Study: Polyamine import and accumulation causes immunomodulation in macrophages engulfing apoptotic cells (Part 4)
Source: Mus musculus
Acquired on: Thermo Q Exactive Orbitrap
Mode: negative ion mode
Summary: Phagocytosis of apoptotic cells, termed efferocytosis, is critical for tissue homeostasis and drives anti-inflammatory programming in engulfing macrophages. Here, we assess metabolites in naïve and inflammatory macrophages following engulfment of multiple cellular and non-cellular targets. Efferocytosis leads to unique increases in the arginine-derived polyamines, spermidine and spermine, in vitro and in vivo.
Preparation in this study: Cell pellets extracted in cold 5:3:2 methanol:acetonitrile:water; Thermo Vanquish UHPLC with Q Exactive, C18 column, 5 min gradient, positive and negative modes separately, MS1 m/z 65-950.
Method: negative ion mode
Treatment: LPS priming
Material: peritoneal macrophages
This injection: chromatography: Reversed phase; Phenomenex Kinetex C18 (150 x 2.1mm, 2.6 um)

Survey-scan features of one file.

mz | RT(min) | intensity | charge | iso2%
176.082 | 3.02 | 1.4e4 | - | -
131.024 | 3.02 | 1.2e4 | - | -
185.065 | 3.02 | 1.1e4 | - | -
68.994 | 3.03 | 1.5e4 | - | -
100.932 | 3.03 | 1.3e4 | - | -
257.079 | 3.03 | 1.1e4 | - | -
155.045 | 3.03 | 1.3e4 | - | -
115.075 | 3.03 | 1.2e4 | - | -
199.081 | 3.04 | 1.5e4 | - | -
112.022 | 3.04 | 9.3e3 | - | -
122.023 | 3.05 | 1.2e4 | - | -
217.072 | 3.05 | 1.5e4 | - | -
276.100 | 3.05 | 1.2e4 | - | -
179.093 | 3.06 | 1.4e4 | - | -
122.046 | 3.06 | 1.3e4 | - | -
67.000 | 3.06 | 1.3e4 | - | -
126.066 | 3.06 | 1.1e4 | - | -
125.009 | 3.06 | 1.0e4 | - | -
150.049 | 3.07 | 1.7e4 | - | -
132.032 | 3.07 | 1.5e4 | - | -
187.025 | 3.07 | 1.5e4 | - | -
179.020 | 3.07 | 1.4e4 | - | -
220.083 | 3.07 | 1.4e4 | - | -
178.025 | 3.07 | 1.4e4 | - | -
249.089 | 3.07 | 1.3e4 | - | -
147.055 | 3.07 | 1.2e4 | - | -
176.065 | 3.07 | 1.1e4 | - | -
156.065 | 3.07 | 1.4e4 | - | -
148.025 | 3.07 | 1.4e4 | - | -
185.065 | 3.07 | 1.3e4 | - | -
133.022 | 3.07 | 1.3e4 | - | -
218.104 | 3.09 | 1.9e4 | - | -
269.248 | 3.09 | 1.5e4 | - | -
253.120 | 3.09 | 9.7e3 | - | -
217.853 | 3.10 | 1.3e4 | - | -
150.041 | 3.10 | 1.3e4 | - | -
97.027 | 3.10 | 1.2e4 | - | -
189.052 | 3.11 | 1.2e4 | - | -
156.943 | 3.12 | 1.3e4 | - | -
96.044 | 3.12 | 1.3e4 | - | -
160.038 | 3.12 | 1.3e4 | - | -
365.264 | 3.12 | 7.6e4 | 1 | 38
533.405 | 3.12 | 3.1e4 | - | -
509.361 | 3.12 | 2.2e4 | - | -
147.019 | 3.12 | 2.0e4 | - | -
265.147 | 3.12 | 1.6e4 | - | -
377.299 | 3.12 | 1.4e4 | - | -
164.009 | 3.12 | 1.3e4 | - | -
244.083 | 3.12 | 1.1e4 | - | -
144.043 | 3.13 | 4.3e4 | - | -
145.059 | 3.13 | 1.6e4 | - | -
129.019 | 3.13 | 1.5e4 | - | -
67.000 | 3.13 | 1.3e4 | - | -
151.069 | 3.13 | 1.2e4 | - | -
125.017 | 3.14 | 1.4e4 | - | -
125.009 | 3.14 | 1.4e4 | - | -
175.098 | 3.15 | 1.7e4 | - | -
99.007 | 3.15 | 1.6e4 | - | -
195.067 | 3.15 | 1.4e4 | - | -
221.121 | 3.16 | 1.5e4 | - | -
259.094 | 3.16 | 1.4e4 | - | -
116.931 | 3.17 | 4.4e4 | - | -
92.010 | 3.17 | 2.9e4 | - | -
144.043 | 3.17 | 3.6e4 | - | -
269.248 | 3.17 | 2.9e4 | - | -
137.071 | 3.17 | 1.4e4 | - | -
115.075 | 3.17 | 1.4e4 | - | -
81.003 | 3.17 | 1.4e4 | - | -
156.943 | 3.18 | 1.4e4 | - | -
114.008 | 3.19 | 3.8e4 | - | -
257.115 | 3.19 | 1.5e4 | - | -
174.049 | 3.19 | 1.2e4 | - | -
82.003 | 3.19 | 1.4e4 | - | -
199.081 | 3.20 | 1.5e4 | - | -
131.060 | 3.20 | 1.4e4 | - | -
257.079 | 3.20 | 1.1e4 | - | -
178.036 | 3.20 | 1.1e4 | - | -
154.024 | 3.20 | 3.0e4 | - | -
92.926 | 3.20 | 1.6e4 | - | -
148.025 | 3.20 | 1.5e4 | - | -
124.058 | 3.20 | 1.3e4 | - | -
150.041 | 3.20 | 1.3e4 | - | -
148.038 | 3.20 | 1.1e4 | - | -
158.059 | 3.20 | 1.1e4 | - | -
162.049 | 3.22 | 1.7e4 | - | -
165.004 | 3.22 | 1.7e4 | - | -
201.052 | 3.22 | 1.7e4 | - | -
171.041 | 3.22 | 1.4e4 | - | -
97.027 | 3.22 | 1.2e4 | - | -
93.021 | 3.22 | 1.1e4 | - | -
276.100 | 3.22 | 1.3e4 | - | -
122.023 | 3.22 | 1.2e4 | - | -
144.043 | 3.24 | 3.7e4 | - | -
265.147 | 3.24 | 2.0e4 | - | -
244.083 | 3.24 | 1.5e4 | - | -
188.020 | 3.24 | 1.1e4 | - | -
114.008 | 3.25 | 4.6e4 | - | -
265.095 | 3.25 | 1.5e4 | - | -
217.072 | 3.25 | 1.2e4 | - | -
133.022 | 3.26 | 1.6e4 | - | -
377.290 | 3.26 | 1.4e4 | - | -
153.040 | 3.26 | 2.0e4 | - | -
73.028 | 3.26 | 1.5e4 | - | -
136.033 | 3.26 | 1.5e4 | - | -
237.089 | 3.27 | 6.5e4 | - | -
226.092 | 3.27 | 2.0e4 | - | -
241.120 | 3.27 | 1.5e4 | - | -
197.082 | 3.27 | 1.5e4 | - | -
222.078 | 3.27 | 1.5e4 | - | -
137.071 | 3.27 | 1.5e4 | - | -
114.029 | 3.27 | 1.3e4 | - | -
150.049 | 3.27 | 1.2e4 | - | -
125.009 | 3.27 | 1.6e4 | - | -
146.010 | 3.27 | 1.3e4 | - | -
147.042 | 3.27 | 1.2e4 | - | -
195.066 | 3.28 | 1.5e4 | - | -
124.003 | 3.28 | 1.3e4 | - | -
174.933 | 3.29 | 1.7e4 | - | -
176.065 | 3.29 | 1.2e4 | - | -
226.084 | 3.29 | 5.3e4 | - | -
82.003 | 3.29 | 1.6e4 | - | -
108.040 | 3.29 | 1.4e4 | - | -
220.083 | 3.29 | 1.4e4 | - | -
141.016 | 3.29 | 1.3e4 | - | -
217.072 | 3.30 | 1.7e4 | - | -
277.095 | 3.30 | 1.5e4 | - | -
183.067 | 3.31 | 5.0e4 | - | -
156.943 | 3.31 | 1.7e4 | - | -
168.040 | 3.31 | 1.7e4 | - | -
125.899 | 3.31 | 1.7e4 | - | -
217.853 | 3.31 | 1.5e4 | - | -
174.886 | 3.31 | 1.4e4 | - | -
291.111 | 3.31 | 2.1e4 | - | -
168.999 | 3.31 | 2.0e4 | - | -
249.089 | 3.31 | 1.6e4 | - | -
214.084 | 3.31 | 1.6e4 | - | -
158.059 | 3.31 | 1.5e4 | - | -
76.986 | 3.32 | 4.4e4 | - | -
149.082 | 3.32 | 2.9e4 | - | -
280.095 | 3.32 | 1.3e4 | - | -
185.046 | 3.32 | 4.6e4 | - | -
137.009 | 3.32 | 2.6e4 | - | -
159.049 | 3.32 | 2.2e4 | - | -
102.001 | 3.32 | 2.1e4 | - | -
224.068 | 3.32 | 2.1e4 | - | -
70.011 | 3.32 | 2.0e4 | - | -
85.028 | 3.32 | 1.7e4 | - | -
164.009 | 3.32 | 1.6e4 | - | -
187.098 | 3.32 | 1.5e4 | - | -
96.044 | 3.32 | 1.4e4 | - | -
214.109 | 3.33 | 1.9e4 | - | -
116.923 | 3.34 | 6.4e4 | - | -
135.038 | 3.34 | 4.7e4 | - | -
140.938 | 3.34 | 1.9e4 | - | -
244.083 | 3.34 | 1.5e4 | - | -
804.574 | 3.34 | 1.2e4 | - | -
265.095 | 3.34 | 1.4e4 | - | -
126.066 | 3.34 | 1.2e4 | - | -
190.036 | 3.35 | 2.1e4 | - | -
125.009 | 3.35 | 1.6e4 | - | -
132.899 | 3.35 | 1.4e4 | - | -
257.115 | 3.35 | 1.4e4 | - | -
135.062 | 3.35 | 1.1e4 | - | -
254.115 | 3.35 | 2.1e4 | - | -
225.052 | 3.36 | 1.3e4 | - | -
174.049 | 3.36 | 1.3e4 | - | -
217.072 | 3.36 | 1.2e4 | - | -
215.057 | 3.36 | 1.1e4 | - | -
160.062 | 3.37 | 1.1e5 | - | -
187.073 | 3.37 | 1.0e5 | - | -
144.043 | 3.37 | 5.0e4 | - | -
173.057 | 3.37 | 4.8e4 | - | -
183.030 | 3.37 | 3.2e4 | - | -
278.115 | 3.37 | 2.9e4 | - | -
145.059 | 3.37 | 2.0e4 | - | -
197.046 | 3.37 | 1.8e4 | - | -
194.046 | 3.37 | 1.5e4 | - | -
199.081 | 3.37 | 1.4e4 | - | -
119.047 | 3.38 | 9.9e4 | - | -
174.030 | 3.38 | 3.0e4 | - | -
147.055 | 3.38 | 1.3e4 | - | -
139.025 | 3.39 | 2.5e4 | - | -
218.104 | 3.39 | 2.0e4 | - | -
201.052 | 3.39 | 1.5e4 | - | -
158.010 | 3.39 | 3.0e4 | - | -
215.104 | 3.39 | 2.7e4 | - | -
165.004 | 3.39 | 2.2e4 | - | -
232.083 | 3.39 | 2.1e4 | - | -
139.061 | 3.39 | 2.1e4 | - | -
156.019 | 3.39 | 2.0e4 | - | -
235.073 | 3.39 | 2.0e4 | - | -
141.016 | 3.39 | 1.5e4 | - | -
188.057 | 3.40 | 1.1e5 | - | -
199.073 | 3.40 | 8.7e4 | - | -
174.041 | 3.40 | 6.3e4 | - | -
175.025 | 3.40 | 6.0e4 | - | -
214.073 | 3.40 | 5.8e4 | - | -
229.084 | 3.40 | 5.7e4 | - | -
266.116 | 3.40 | 4.2e4 | - | -
241.084 | 3.40 | 3.9e4 | - | -
